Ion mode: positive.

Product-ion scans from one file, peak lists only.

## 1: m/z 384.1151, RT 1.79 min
384.1151 [1000]

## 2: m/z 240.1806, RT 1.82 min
240.1806 [1000]

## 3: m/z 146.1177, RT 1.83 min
146.1176 [1000]

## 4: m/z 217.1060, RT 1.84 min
217.1048 [1000]

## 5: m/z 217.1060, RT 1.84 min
111.0440 [42]
151.0718 [17]
155.0699 [41]
173.0807 [38]
217.1048 [1000]

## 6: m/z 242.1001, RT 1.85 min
242.1000 [1000]

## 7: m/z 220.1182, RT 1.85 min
220.1182 [1000]

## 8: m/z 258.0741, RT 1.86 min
258.0740 [1000]

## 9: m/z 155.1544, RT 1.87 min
155.1544 [1000]

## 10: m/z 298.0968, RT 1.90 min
298.0969 [1000]

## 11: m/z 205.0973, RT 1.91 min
205.0972 [1000]

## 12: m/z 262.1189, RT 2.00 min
262.1189 [1000]

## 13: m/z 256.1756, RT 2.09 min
256.1756 [1000]

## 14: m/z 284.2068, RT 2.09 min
284.2068 [1000]

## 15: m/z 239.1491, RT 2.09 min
239.1491 [1000]

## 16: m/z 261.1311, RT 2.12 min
261.1313 [1000]

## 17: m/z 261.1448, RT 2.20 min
261.1449 [1000]

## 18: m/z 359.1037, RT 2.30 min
359.1035 [1000]

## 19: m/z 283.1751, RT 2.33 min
283.1751 [1000]

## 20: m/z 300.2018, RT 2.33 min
300.2017 [1000]

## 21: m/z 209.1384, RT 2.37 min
209.1385 [1000]

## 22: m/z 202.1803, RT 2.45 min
202.1802 [1000]

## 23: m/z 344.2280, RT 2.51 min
344.2281 [1000]

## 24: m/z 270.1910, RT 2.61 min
270.1910 [1000]

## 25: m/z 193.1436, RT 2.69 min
192.1384 [69]
193.1436 [1000]

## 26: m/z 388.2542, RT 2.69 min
388.2542 [1000]

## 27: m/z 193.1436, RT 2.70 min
192.1385 [81]
193.1435 [1000]

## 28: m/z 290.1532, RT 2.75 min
290.1533 [1000]

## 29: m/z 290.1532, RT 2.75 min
227.0850 [1000]
245.0957 [837]

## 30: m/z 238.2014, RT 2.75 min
238.2014 [1000]

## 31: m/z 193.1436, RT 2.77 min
192.1385 [43]
193.1436 [1000]

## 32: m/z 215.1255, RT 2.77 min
215.1255 [1000]

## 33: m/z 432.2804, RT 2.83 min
432.2804 [1000]

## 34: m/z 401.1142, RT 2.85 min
401.1142 [1000]

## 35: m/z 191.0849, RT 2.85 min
191.0850 [1000]

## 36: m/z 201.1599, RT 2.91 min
201.1599 [1000]

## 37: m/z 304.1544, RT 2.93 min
304.1543 [1000]

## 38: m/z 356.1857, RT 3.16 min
356.1858 [1000]

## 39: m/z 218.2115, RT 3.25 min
218.2115 [1000]

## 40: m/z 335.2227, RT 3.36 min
335.2227 [1000]

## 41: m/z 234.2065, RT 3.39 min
234.2065 [1000]

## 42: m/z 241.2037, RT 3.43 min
241.2037 [1000]

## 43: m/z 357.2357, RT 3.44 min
357.2357 [1000]

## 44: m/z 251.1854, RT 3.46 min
251.1854 [1000]

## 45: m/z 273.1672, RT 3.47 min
273.1671 [1000]

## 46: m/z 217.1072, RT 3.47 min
217.1071 [1000]

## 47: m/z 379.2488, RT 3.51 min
379.2489 [1000]

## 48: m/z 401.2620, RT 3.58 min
401.2620 [1000]

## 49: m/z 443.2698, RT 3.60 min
443.2697 [1000]

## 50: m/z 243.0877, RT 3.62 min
243.0878 [1000]

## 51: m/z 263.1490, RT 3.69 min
263.1490 [1000]

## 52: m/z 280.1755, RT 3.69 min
280.1755 [1000]

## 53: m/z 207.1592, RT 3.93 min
207.1592 [1000]

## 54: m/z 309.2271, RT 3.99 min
309.2271 [1000]

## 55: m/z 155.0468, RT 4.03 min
152.0474 [647]
155.0469 [1000]

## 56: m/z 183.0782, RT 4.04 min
183.0782 [1000]

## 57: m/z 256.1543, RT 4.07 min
256.1542 [1000]

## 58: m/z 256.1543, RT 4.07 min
91.9776 [1000]
139.1460 [920]
171.1749 [877]

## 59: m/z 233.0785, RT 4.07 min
233.0785 [1000]

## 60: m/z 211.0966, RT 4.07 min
211.0965 [1000]

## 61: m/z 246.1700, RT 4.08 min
246.1699 [1000]

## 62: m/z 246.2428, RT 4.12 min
246.2428 [1000]

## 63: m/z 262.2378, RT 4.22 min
262.2378 [1000]

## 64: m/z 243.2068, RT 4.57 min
241.2037 [68]
243.2068 [1000]

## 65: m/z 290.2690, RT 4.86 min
290.2690 [1000]

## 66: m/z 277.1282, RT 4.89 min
277.1282 [1000]

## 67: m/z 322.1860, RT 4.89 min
322.1860 [1000]

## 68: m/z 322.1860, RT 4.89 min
50.4628 [395]
55.0893 [365]
59.1657 [406]
73.0398 [1000]
79.9548 [452]
81.1438 [417]
96.8324 [794]
96.8385 [954]
114.8137 [397]
157.0496 [549]
294.3800 [427]

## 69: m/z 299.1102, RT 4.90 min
299.1102 [1000]

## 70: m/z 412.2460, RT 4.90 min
412.2460 [1000]

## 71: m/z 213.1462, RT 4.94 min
213.1462 [1000]

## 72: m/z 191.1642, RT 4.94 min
191.1642 [1000]

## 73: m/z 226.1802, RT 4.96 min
226.1802 [1000]

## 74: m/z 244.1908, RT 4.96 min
244.1908 [1000]

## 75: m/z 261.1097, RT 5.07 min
261.1097 [1000]

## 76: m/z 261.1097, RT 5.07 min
52.3427 [14]
72.9468 [15]
73.3695 [19]
73.3732 [18]
78.7752 [15]
96.8380 [46]
101.6474 [17]
102.4282 [14]
106.4134 [15]
121.3142 [16]
222.5460 [16]
261.1096 [1000]

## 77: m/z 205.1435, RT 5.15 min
205.1435 [1000]

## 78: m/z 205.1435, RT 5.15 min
87.0447 [1000]

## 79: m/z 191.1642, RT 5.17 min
191.1642 [1000]

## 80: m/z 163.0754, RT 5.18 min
163.0754 [1000]

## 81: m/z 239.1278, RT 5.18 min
239.1278 [1000]

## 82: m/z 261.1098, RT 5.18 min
261.1098 [1000]

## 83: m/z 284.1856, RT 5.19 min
284.1856 [1000]

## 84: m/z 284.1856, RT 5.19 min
52.8946 [614]
97.8587 [505]
115.1518 [535]
163.0758 [1000]

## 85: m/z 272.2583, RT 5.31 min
272.2584 [1000]

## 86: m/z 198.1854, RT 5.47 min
198.1854 [1000]

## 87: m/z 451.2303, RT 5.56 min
451.2303 [1000]

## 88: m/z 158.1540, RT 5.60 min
158.1540 [1000]

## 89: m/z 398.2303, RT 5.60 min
398.2303 [1000]

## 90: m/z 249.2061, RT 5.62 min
249.2061 [1000]

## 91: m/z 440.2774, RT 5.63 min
440.2774 [1000]
